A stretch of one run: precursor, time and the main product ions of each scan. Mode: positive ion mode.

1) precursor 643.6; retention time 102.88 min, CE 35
627.3|1.000
626.6|0.914
483.5|0.639
594.4|0.446
311.4|0.363
574.1|0.308
608.8|0.244
523.1|0.204
595.3|0.200
567.1|0.186
373.4|0.183
481.2|0.141
514.6|0.141
412.1|0.138
467.5|0.116
211.0|0.113
395.3|0.111
293.7|0.094

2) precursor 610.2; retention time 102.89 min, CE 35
355.1|1.000
267.1|0.133
281.2|0.089
591.5|0.055
577.1|0.045
371.0|0.045
284.9|0.037
475.3|0.037
592.3|0.037
221.2|0.035
593.2|0.027
407.2|0.020

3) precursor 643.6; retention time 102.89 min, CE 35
625.8|1.000
585.7|0.318
545.5|0.268
612.3|0.241
584.8|0.200
265.2|0.194
548.2|0.166
494.2|0.166
369.3|0.157
459.2|0.156
467.4|0.148
539.5|0.135
594.4|0.133
643.9|0.127
575.7|0.123
481.6|0.106
221.5|0.102
453.6|0.099

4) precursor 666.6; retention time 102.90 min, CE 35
649.1|1.000
636.3|0.637
637.1|0.565
397.5|0.446
395.2|0.426
621.3|0.421
373.6|0.411
583.8|0.352
459.4|0.330
635.7|0.318
631.7|0.302
456.4|0.288
521.7|0.282
618.5|0.273
337.1|0.260
650.1|0.218
256.9|0.212
387.3|0.205

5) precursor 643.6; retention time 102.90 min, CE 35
577.5|1.000
608.4|0.946
627.3|0.688
371.1|0.572
486.0|0.525
219.1|0.477
523.1|0.453
595.1|0.412
281.9|0.386
508.2|0.376
499.0|0.345
421.5|0.344
626.2|0.338
267.1|0.255
469.3|0.249
185.0|0.239
585.7|0.237
327.4|0.231

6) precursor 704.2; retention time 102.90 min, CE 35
371.2|1.000
341.0|0.955
425.7|0.590
686.0|0.563
483.4|0.512
529.6|0.502
637.2|0.500
655.0|0.492
645.6|0.485
269.3|0.483
573.4|0.478
547.6|0.475
463.3|0.448
543.5|0.441
568.6|0.422
587.3|0.388
668.1|0.383
642.9|0.378

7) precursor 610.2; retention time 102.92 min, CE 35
355.1|1.000
267.1|0.128
592.0|0.101
281.0|0.056
593.1|0.046
449.6|0.036
415.0|0.033
298.7|0.031
590.7|0.028
225.1|0.027
248.9|0.027
271.4|0.026
206.2|0.025

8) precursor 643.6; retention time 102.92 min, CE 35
626.3|1.000
387.1|0.818
608.5|0.767
361.4|0.619
625.3|0.608
576.0|0.510
285.2|0.398
505.6|0.368
573.8|0.368
541.5|0.365
360.3|0.362
576.9|0.361
328.9|0.282
475.4|0.249
561.6|0.240
559.3|0.167
593.5|0.162
609.6|0.151

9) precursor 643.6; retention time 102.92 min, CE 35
626.9|1.000
523.1|0.377
595.1|0.247
285.1|0.214
571.2|0.157
344.6|0.128
612.5|0.119
595.7|0.116
223.3|0.112
608.7|0.110
554.6|0.094
260.1|0.080
482.4|0.077
549.7|0.071
586.6|0.071
302.2|0.063
562.6|0.059
357.1|0.058

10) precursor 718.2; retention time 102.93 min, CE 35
371.2|1.000
355.1|0.533
430.2|0.446
701.1|0.430
457.5|0.417
445.2|0.336
659.6|0.322
356.1|0.282
373.8|0.275
251.1|0.266
429.2|0.263
630.4|0.253
297.1|0.233
268.2|0.230
565.6|0.215
579.9|0.187
340.9|0.179
479.8|0.176

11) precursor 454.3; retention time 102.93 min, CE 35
436.2|1.000
405.1|0.584
423.7|0.409
380.4|0.342
272.3|0.277
131.6|0.271
435.2|0.218
422.3|0.208
241.2|0.203
259.2|0.197
167.1|0.187
423.0|0.174
138.8|0.172
393.4|0.171
134.9|0.168
331.2|0.159
417.6|0.137
420.5|0.133

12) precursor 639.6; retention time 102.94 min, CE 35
621.4|1.000
389.2|0.648
407.0|0.252
590.2|0.233
572.3|0.197
369.3|0.152
371.3|0.148
319.3|0.119
387.4|0.119
311.1|0.107
305.2|0.106
187.1|0.100
603.6|0.088
406.0|0.082
271.7|0.081
352.2|0.074
622.2|0.065
551.6|0.064

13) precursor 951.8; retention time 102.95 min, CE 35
935.9|1.000
431.0|0.059
916.2|0.048
718.4|0.046
902.7|0.039
779.3|0.039
531.5|0.037
602.0|0.035
934.0|0.032
879.8|0.028
655.2|0.027
686.8|0.024
447.1|0.021
742.4|0.021
576.9|0.020

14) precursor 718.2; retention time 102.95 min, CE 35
701.2|1.000
372.1|0.957
355.0|0.623
446.2|0.590
356.0|0.545
702.3|0.507
371.0|0.501
298.3|0.356
661.7|0.335
447.7|0.334
251.1|0.326
282.2|0.321
430.2|0.316
669.4|0.294
683.6|0.284
670.6|0.279
224.1|0.245
267.1|0.239

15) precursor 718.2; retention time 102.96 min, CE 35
373.0|1.000
701.5|0.975
416.1|0.961
703.3|0.781
354.8|0.632
564.1|0.556
653.7|0.507
669.0|0.453
268.1|0.405
448.5|0.394
659.9|0.385
372.3|0.362
670.5|0.356
580.4|0.349
439.3|0.333
671.2|0.329
675.8|0.323
521.7|0.318

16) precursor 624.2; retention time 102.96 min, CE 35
373.2|1.000
606.5|0.710
607.3|0.583
575.4|0.334
267.1|0.216
463.1|0.175
459.7|0.141
519.6|0.140
379.5|0.126
335.2|0.109
589.0|0.106
200.1|0.105
356.1|0.105
568.5|0.100
543.4|0.093
557.3|0.086
297.3|0.074
213.0|0.068

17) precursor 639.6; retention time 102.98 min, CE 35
389.2|1.000
621.5|0.904
341.2|0.429
369.2|0.377
592.4|0.346
406.9|0.342
586.6|0.223
215.0|0.212
447.0|0.209
562.9|0.207
456.2|0.177
235.3|0.174
274.8|0.172
371.3|0.168
569.4|0.157
387.2|0.153
293.4|0.139
373.4|0.137

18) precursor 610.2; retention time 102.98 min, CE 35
355.0|1.000
356.1|0.557
267.0|0.210
371.1|0.086
592.6|0.070
561.6|0.066
577.1|0.064
372.0|0.046
415.1|0.043
593.6|0.038
268.1|0.037
285.0|0.036
565.7|0.034
281.2|0.031
543.5|0.028
350.2|0.026
551.0|0.021

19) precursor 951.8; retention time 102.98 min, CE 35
935.8|1.000
431.0|0.114
909.2|0.063
905.6|0.041
917.5|0.040
701.4|0.038
683.3|0.035
936.5|0.033
933.5|0.033
890.8|0.032
803.6|0.028
851.5|0.025
515.3|0.021
659.6|0.021
447.2|0.021
435.3|0.020

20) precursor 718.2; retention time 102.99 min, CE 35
701.8|1.000
582.8|0.745
700.4|0.667
631.6|0.591
355.3|0.575
372.0|0.483
429.2|0.442
546.3|0.442
445.4|0.387
370.7|0.371
657.5|0.299
702.6|0.289
356.0|0.278
520.0|0.268
703.2|0.251
432.3|0.244
462.9|0.234
284.8|0.222

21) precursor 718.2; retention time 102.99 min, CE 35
372.2|1.000
688.6|0.861
447.1|0.769
429.2|0.658
355.1|0.657
505.5|0.620
670.5|0.553
430.8|0.515
282.1|0.510
268.1|0.476
702.5|0.468
287.2|0.461
343.0|0.444
352.1|0.389
464.0|0.385
356.3|0.351
374.1|0.333
649.4|0.310

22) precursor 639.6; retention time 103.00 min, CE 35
621.7|1.000
389.4|0.492
369.2|0.393
407.0|0.223
611.6|0.204
578.5|0.176
311.3|0.166
545.5|0.121
553.6|0.113
590.2|0.100
589.5|0.094
410.0|0.088
608.0|0.088
447.2|0.077
371.4|0.067
387.4|0.065
563.6|0.056
557.7|0.054

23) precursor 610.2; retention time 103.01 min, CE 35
355.1|1.000
356.1|0.544
267.0|0.119
220.9|0.051
268.1|0.048
281.3|0.042
371.3|0.037
592.3|0.037
321.8|0.034
579.2|0.032
415.0|0.031
416.2|0.027
578.2|0.025
561.3|0.024
576.9|0.023
251.2|0.023
308.1|0.022

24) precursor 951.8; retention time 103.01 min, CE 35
935.9|1.000
933.9|0.071
299.7|0.064
359.3|0.062
576.1|0.060
680.6|0.043
406.7|0.037
723.4|0.032
335.1|0.029
920.6|0.027
807.2|0.024
431.0|0.024

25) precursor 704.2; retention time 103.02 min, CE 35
634.7|1.000
460.2|0.804
552.7|0.748
625.5|0.739
667.7|0.729
401.2|0.705
669.5|0.646
417.5|0.632
645.4|0.557
445.3|0.543
356.4|0.524
686.8|0.520
281.1|0.483
371.9|0.473
492.4|0.464
655.9|0.405
643.6|0.392
443.4|0.391

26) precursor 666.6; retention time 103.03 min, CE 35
648.4|1.000
599.3|0.463
585.7|0.388
592.5|0.204
650.0|0.185
409.2|0.158
589.5|0.152
620.3|0.143
445.5|0.132
419.3|0.128
263.1|0.125
634.9|0.123
459.1|0.115
305.3|0.107
605.7|0.101
595.8|0.095
317.2|0.094
649.3|0.092

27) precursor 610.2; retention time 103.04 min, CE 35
355.1|1.000
356.1|0.397
281.1|0.139
267.0|0.116
370.9|0.089
221.1|0.061
593.6|0.051
268.1|0.050
577.1|0.045
592.8|0.044
421.4|0.041
561.4|0.040
551.3|0.038
545.6|0.027
415.1|0.025
552.5|0.023
520.0|0.022
357.1|0.022

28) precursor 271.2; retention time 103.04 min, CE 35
253.3|1.000
147.2|0.468
203.1|0.251
107.0|0.201
240.0|0.183
165.1|0.161
211.1|0.156
229.3|0.141
212.7|0.121
195.0|0.103
170.9|0.102
177.2|0.094

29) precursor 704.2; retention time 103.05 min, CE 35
372.0|1.000
687.7|0.995
611.4|0.957
686.5|0.877
437.1|0.802
568.3|0.620
327.2|0.614
239.1|0.600
430.8|0.585
638.0|0.540
479.5|0.485
471.9|0.478
572.4|0.475
445.4|0.466
458.3|0.423
565.3|0.423
495.3|0.403
655.2|0.399

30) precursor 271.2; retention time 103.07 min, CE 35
253.0|1.000
186.1|0.705
271.2|0.484
211.2|0.365
171.0|0.261
180.8|0.239
188.8|0.238
150.9|0.219
240.1|0.219

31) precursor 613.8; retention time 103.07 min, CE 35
358.2|1.000
357.1|0.456
356.1|0.454
596.4|0.429
597.4|0.313
355.0|0.272
369.5|0.210
375.0|0.196
271.2|0.187
359.0|0.184
270.0|0.183
580.4|0.159
479.1|0.133
274.3|0.120
372.2|0.101
268.9|0.096
518.7|0.082
577.4|0.073

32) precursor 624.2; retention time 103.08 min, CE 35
354.5|1.000
588.7|0.724
373.3|0.702
566.3|0.606
606.5|0.599
413.3|0.581
575.2|0.572
551.6|0.469
391.1|0.407
182.8|0.368
465.7|0.363
589.4|0.360
356.3|0.357
575.9|0.301
339.2|0.300
299.4|0.295
385.0|0.295
523.0|0.275

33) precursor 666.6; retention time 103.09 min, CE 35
259.4|1.000
599.7|0.816
197.2|0.784
617.4|0.716
531.9|0.487
600.3|0.450
604.7|0.431
461.7|0.398
624.6|0.375
406.7|0.364
648.6|0.314
647.8|0.307
635.0|0.299
255.0|0.289
576.4|0.261
565.4|0.236
535.4|0.229
231.2|0.197

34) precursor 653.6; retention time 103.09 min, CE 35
635.7|1.000
383.4|0.438
443.4|0.216
389.3|0.169
622.6|0.154
593.5|0.153
626.2|0.137
355.2|0.136
617.9|0.129
586.6|0.126
401.4|0.126
550.3|0.120
431.1|0.115
604.0|0.112
610.3|0.106
435.4|0.104
412.3|0.102
579.4|0.101

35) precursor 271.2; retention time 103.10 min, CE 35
253.0|1.000
229.2|0.536
215.0|0.188
162.3|0.174
228.1|0.169
108.1|0.124
225.3|0.107
187.2|0.097
243.0|0.089
130.9|0.070
112.9|0.065
240.2|0.065
202.9|0.052
161.2|0.050
213.1|0.040

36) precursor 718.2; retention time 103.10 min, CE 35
371.0|1.000
699.5|0.809
596.4|0.771
660.4|0.767
700.5|0.510
571.5|0.464
683.6|0.459
445.2|0.433
266.8|0.421
297.3|0.414
429.0|0.409
551.7|0.408
355.2|0.352
545.5|0.351
701.7|0.348
447.1|0.335
372.2|0.334
689.1|0.308

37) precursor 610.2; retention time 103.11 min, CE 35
356.1|1.000
355.0|0.597
357.1|0.526
282.2|0.154
595.0|0.146
269.1|0.125
281.2|0.116
284.9|0.114
463.2|0.086
373.3|0.085
545.2|0.083
593.4|0.082
580.6|0.065
579.4|0.064
323.5|0.059
267.2|0.058
236.2|0.056
507.3|0.053

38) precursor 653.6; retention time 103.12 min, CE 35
407.2|1.000
401.2|0.757
409.0|0.689
383.4|0.679
392.3|0.577
229.2|0.527
335.2|0.449
635.0|0.421
381.3|0.398
581.4|0.393
541.7|0.382
636.0|0.371
599.5|0.362
606.5|0.343
637.5|0.314
565.3|0.302
333.7|0.297
572.4|0.286

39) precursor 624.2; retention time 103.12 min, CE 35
556.5|1.000
355.0|0.857
409.0|0.849
575.2|0.799
593.4|0.644
557.3|0.584
468.4|0.577
578.4|0.532
491.5|0.500
351.0|0.499
228.9|0.463
321.5|0.462
524.4|0.449
356.5|0.425
412.9|0.405
237.4|0.381
533.7|0.379
446.9|0.376

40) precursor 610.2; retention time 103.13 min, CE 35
357.2|1.000
356.3|0.859
355.1|0.644
594.6|0.544
345.2|0.409
379.2|0.314
553.9|0.293
478.2|0.231
180.1|0.226
581.4|0.223
283.3|0.188
267.8|0.184
595.7|0.180
579.1|0.174
526.4|0.149
233.3|0.135
316.9|0.134
562.6|0.107

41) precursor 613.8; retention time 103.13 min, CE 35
357.1|1.000
355.0|0.630
358.0|0.402
373.3|0.352
345.7|0.325
467.3|0.288
560.2|0.265
323.3|0.231
538.2|0.224
596.3|0.219
358.9|0.218
491.2|0.201
516.5|0.194
426.3|0.192
356.1|0.186
597.2|0.185
470.4|0.172
595.1|0.171

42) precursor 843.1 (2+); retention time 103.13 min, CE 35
1685.8|1.000
482.9|0.751
457.3|0.738
665.3|0.732
1579.0|0.687
755.4|0.621
422.1|0.609
1070.2|0.526
543.6|0.385
712.7|0.374
824.9|0.330
729.2|0.287
520.0|0.222
1681.9|0.189
509.8|0.159
1451.0|0.133

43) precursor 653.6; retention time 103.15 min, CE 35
383.2|1.000
635.2|0.698
441.6|0.574
604.8|0.437
401.2|0.353
299.3|0.328
495.7|0.298
265.4|0.284
316.8|0.271
384.6|0.249
566.3|0.225
345.3|0.202
625.6|0.197
615.5|0.179
593.8|0.177
233.2|0.131
579.5|0.114
215.1|0.108

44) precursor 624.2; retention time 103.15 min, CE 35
556.1|1.000
477.9|0.894
577.8|0.796
607.8|0.731
491.5|0.641
579.1|0.614
367.4|0.604
355.5|0.577
565.6|0.547
593.4|0.543
211.2|0.527
588.2|0.490
494.4|0.455
548.2|0.385
365.5|0.356
553.3|0.306
193.0|0.300
557.8|0.286

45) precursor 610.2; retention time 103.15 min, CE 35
357.2|1.000
355.0|0.907
356.1|0.590
595.2|0.236
266.8|0.184
373.3|0.125
336.3|0.120
544.5|0.116
489.9|0.114
572.5|0.095
595.9|0.091
497.7|0.088
499.7|0.088
594.1|0.088
423.1|0.085
309.5|0.084
580.7|0.071
267.8|0.070

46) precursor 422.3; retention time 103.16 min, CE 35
364.2|1.000
391.2|0.828
405.9|0.730
373.1|0.638
337.5|0.612
404.2|0.470
279.2|0.404
293.2|0.278
322.8|0.246
183.0|0.236
265.2|0.232
281.1|0.229
195.1|0.227
311.4|0.224
153.0|0.194
357.3|0.175
213.0|0.155
161.1|0.140

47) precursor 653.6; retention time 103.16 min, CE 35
636.9|1.000
383.2|0.760
636.3|0.698
605.4|0.568
444.3|0.561
623.4|0.534
334.6|0.407
401.2|0.407
608.7|0.398
591.4|0.381
215.1|0.379
190.9|0.368
587.5|0.340
579.3|0.281
417.1|0.269
569.6|0.251
258.1|0.249
355.3|0.233

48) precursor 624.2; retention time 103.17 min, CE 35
593.3|1.000
557.4|0.920
268.9|0.773
588.0|0.716
563.8|0.682
354.7|0.647
477.1|0.632
450.5|0.602
358.9|0.569
605.2|0.562
460.6|0.530
459.1|0.468
606.5|0.448
533.4|0.418
381.4|0.402
577.5|0.393
588.7|0.378
539.7|0.304

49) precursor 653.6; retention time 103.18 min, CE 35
637.2|1.000
383.4|0.407
623.7|0.322
537.1|0.266
594.2|0.255
538.8|0.251
605.3|0.228
350.9|0.174
608.7|0.173
559.4|0.169
431.3|0.164
531.6|0.148
370.4|0.136
569.9|0.125
593.4|0.119
622.9|0.113
600.2|0.109
390.0|0.105

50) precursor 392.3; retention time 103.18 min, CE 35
374.4|1.000
148.8|0.937
343.4|0.869
289.1|0.777
145.0|0.688
216.6|0.568
347.4|0.554
346.5|0.546
181.4|0.479
297.1|0.469
137.1|0.437
132.8|0.421
349.4|0.392
146.9|0.381
306.2|0.363
224.1|0.358
200.9|0.343
332.4|0.326

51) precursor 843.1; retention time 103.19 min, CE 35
785.4|1.000
737.5|0.730
362.1|0.673
714.0|0.646
525.4|0.562
658.0|0.559
565.1|0.526
706.8|0.508
601.3|0.491
463.1|0.480
807.2|0.447
643.1|0.371
625.5|0.364
796.5|0.346
826.0|0.346
284.6|0.324
472.5|0.318
810.1|0.314

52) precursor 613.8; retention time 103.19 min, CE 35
358.1|1.000
356.2|0.862
595.4|0.810
357.2|0.802
283.2|0.678
539.6|0.387
359.2|0.371
332.3|0.365
355.2|0.359
479.3|0.353
596.2|0.339
493.5|0.311
413.2|0.300
375.1|0.295
577.2|0.291
567.9|0.277
550.7|0.261
371.2|0.260

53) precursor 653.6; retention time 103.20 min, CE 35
201.0|1.000
620.8|0.735
591.5|0.653
520.6|0.652
492.6|0.620
243.2|0.567
476.5|0.501
383.5|0.492
401.3|0.464
303.1|0.464
422.7|0.437
619.7|0.421
355.4|0.417
623.6|0.411
539.1|0.410
333.7|0.401
573.5|0.396
390.0|0.332

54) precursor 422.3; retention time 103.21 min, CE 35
337.3|1.000
355.1|0.819
391.0|0.787
373.0|0.536
404.4|0.524
195.1|0.490
309.3|0.342
377.0|0.262
265.2|0.261
375.4|0.177
131.0|0.176
357.4|0.170
327.5|0.131
263.2|0.128
377.6|0.119
152.1|0.114
364.2|0.112
183.2|0.109

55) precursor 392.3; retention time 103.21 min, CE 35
343.0|1.000
144.9|0.577
373.9|0.504
346.4|0.352
361.1|0.342
239.2|0.246
268.8|0.231
306.1|0.230
375.2|0.229
325.1|0.222
289.2|0.203
137.0|0.195
329.3|0.188
187.0|0.170
331.4|0.160
356.9|0.158
226.6|0.150
354.2|0.139

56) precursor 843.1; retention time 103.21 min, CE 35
807.2|1.000
501.3|0.925
825.1|0.782
574.7|0.729
509.7|0.728
487.4|0.670
811.3|0.604
348.3|0.562
405.2|0.538
597.5|0.522
665.4|0.509
755.8|0.470
735.6|0.436
727.3|0.390
431.8|0.380
490.6|0.365
475.1|0.362
715.9|0.355

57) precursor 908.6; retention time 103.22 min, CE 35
787.3|1.000
329.0|0.593
891.3|0.477
750.6|0.383
283.3|0.325
847.6|0.265
702.8|0.187
478.1|0.141
337.4|0.103
663.7|0.100
503.1|0.081

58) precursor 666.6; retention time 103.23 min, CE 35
649.6|1.000
625.8|0.421
531.5|0.150
374.2|0.145
609.3|0.143
453.4|0.117
607.2|0.114
311.3|0.104
383.1|0.098
359.5|0.088
621.3|0.088
533.5|0.086
553.6|0.079
593.3|0.079
635.4|0.078
236.0|0.071
389.6|0.065
513.4|0.054

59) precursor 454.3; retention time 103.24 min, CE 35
436.4|1.000
277.1|0.657
422.0|0.650
394.2|0.579
423.3|0.504
409.3|0.319
311.3|0.282
195.1|0.272
155.0|0.237
419.0|0.215
405.2|0.204
391.4|0.193
242.9|0.171
343.3|0.153
400.9|0.118
255.2|0.107
168.9|0.096
295.5|0.094

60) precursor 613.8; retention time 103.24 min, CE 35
358.1|1.000
357.1|0.936
355.1|0.304
595.6|0.267
356.1|0.258
597.4|0.211
268.1|0.196
550.4|0.188
343.0|0.184
553.0|0.179
479.2|0.178
596.5|0.169
582.4|0.167
358.9|0.157
546.4|0.157
524.5|0.141
267.2|0.128
329.3|0.126

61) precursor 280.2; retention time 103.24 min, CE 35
249.1|1.000
173.0|0.030
262.1|0.028
263.2|0.027
236.4|0.021

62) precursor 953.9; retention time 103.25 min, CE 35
832.3|1.000
938.0|0.570
936.4|0.489
909.5|0.308
699.6|0.299
354.3|0.261
935.2|0.249
895.5|0.240
893.6|0.217
729.9|0.214
636.5|0.175
437.1|0.146
795.4|0.138
900.4|0.126
355.3|0.113
681.9|0.109
834.7|0.101
455.0|0.100

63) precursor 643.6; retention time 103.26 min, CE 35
551.6|1.000
195.0|0.762
625.3|0.701
206.1|0.499
511.2|0.479
626.2|0.449
576.6|0.376
583.4|0.346
530.2|0.319
494.5|0.316
612.1|0.270
585.4|0.259
283.9|0.254
581.7|0.253
608.1|0.185
594.5|0.166
287.8|0.155
557.6|0.149

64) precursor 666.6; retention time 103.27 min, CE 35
649.6|1.000
631.3|0.818
618.6|0.718
632.3|0.557
367.7|0.463
471.5|0.437
311.4|0.415
612.4|0.357
515.0|0.319
558.7|0.306
535.3|0.304
415.9|0.301
389.3|0.299
519.1|0.274
563.6|0.261
371.4|0.250
537.4|0.249
600.1|0.238

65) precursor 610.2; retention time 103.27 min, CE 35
355.1|1.000
591.7|0.165
267.0|0.146
371.2|0.095
578.5|0.074
592.5|0.061
549.4|0.046
555.4|0.043
281.1|0.043
221.1|0.041
573.7|0.040
560.3|0.032
594.5|0.031
463.3|0.031
505.4|0.030
593.4|0.028
401.1|0.027
449.5|0.025

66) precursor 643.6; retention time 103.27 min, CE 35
285.3|1.000
626.3|0.885
582.3|0.524
608.6|0.513
281.4|0.493
595.9|0.469
627.3|0.453
499.2|0.350
553.1|0.273
584.3|0.264
534.3|0.239
595.2|0.218
535.4|0.202
420.0|0.171
532.4|0.141
357.2|0.126

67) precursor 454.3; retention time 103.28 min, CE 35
436.0|1.000
277.0|0.403
405.3|0.307
436.9|0.297
423.4|0.249
365.4|0.181
295.1|0.173
328.3|0.161
422.6|0.140
177.2|0.119
147.1|0.111
393.5|0.111
419.4|0.106
229.0|0.096
235.3|0.096
391.4|0.095
342.9|0.092
379.5|0.083

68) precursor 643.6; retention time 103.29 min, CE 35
585.6|1.000
626.2|0.822
608.1|0.661
597.3|0.630
395.4|0.421
412.6|0.377
430.2|0.274
336.1|0.269
602.3|0.256
437.5|0.156
601.3|0.145
584.8|0.145
643.6|0.134
469.4|0.132
492.3|0.106

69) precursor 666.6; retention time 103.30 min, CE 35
315.4|1.000
632.5|0.876
417.2|0.838
418.1|0.729
495.7|0.639
649.5|0.582
421.2|0.530
509.2|0.528
485.1|0.399
626.9|0.376
375.2|0.311
434.8|0.305
436.2|0.273
319.2|0.223
471.4|0.208
582.7|0.207
600.7|0.169
363.5|0.149

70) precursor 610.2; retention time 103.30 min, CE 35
355.1|1.000
591.4|0.146
592.5|0.145
267.1|0.138
285.1|0.064
419.2|0.056
577.2|0.049
561.0|0.043
371.0|0.039
463.5|0.037
489.2|0.034
553.0|0.033
579.5|0.028
221.0|0.028
520.9|0.026
417.4|0.026
194.2|0.023
295.5|0.023

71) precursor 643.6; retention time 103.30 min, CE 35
626.8|1.000
613.2|0.693
627.6|0.498
523.2|0.321
595.1|0.243
445.8|0.236
559.6|0.202
566.6|0.194
609.4|0.177
577.7|0.176
526.4|0.146
383.3|0.133
543.6|0.120
598.9|0.117
511.5|0.117
339.4|0.109
267.1|0.108
608.6|0.107

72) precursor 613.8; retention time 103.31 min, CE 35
357.1|1.000
356.3|0.785
484.3|0.758
265.0|0.750
525.3|0.609
313.3|0.517
375.4|0.506
562.6|0.492
582.2|0.490
346.9|0.477
191.1|0.459
543.3|0.449
550.6|0.439
379.9|0.386
345.8|0.385
520.6|0.339
414.4|0.319
564.4|0.283

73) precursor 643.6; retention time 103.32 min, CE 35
626.1|1.000
409.5|0.563
643.8|0.458
609.2|0.450
612.3|0.440
281.1|0.404
446.1|0.402
279.0|0.367
502.4|0.362
403.2|0.349
412.1|0.341
581.3|0.328
468.2|0.328
558.6|0.309
481.2|0.297
434.5|0.291
559.5|0.270
529.1|0.242

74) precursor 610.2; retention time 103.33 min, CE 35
355.2|1.000
591.4|0.182
477.3|0.104
371.1|0.085
408.6|0.070
284.9|0.056
280.8|0.051
348.3|0.050
479.0|0.049
495.2|0.044
519.4|0.037
576.5|0.035
437.0|0.032
533.6|0.028
266.8|0.026
524.5|0.026
592.5|0.026
427.3|0.021

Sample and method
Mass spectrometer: LTQ-FT (Thermo Fisher Scientific)
Run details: blank injection
Project: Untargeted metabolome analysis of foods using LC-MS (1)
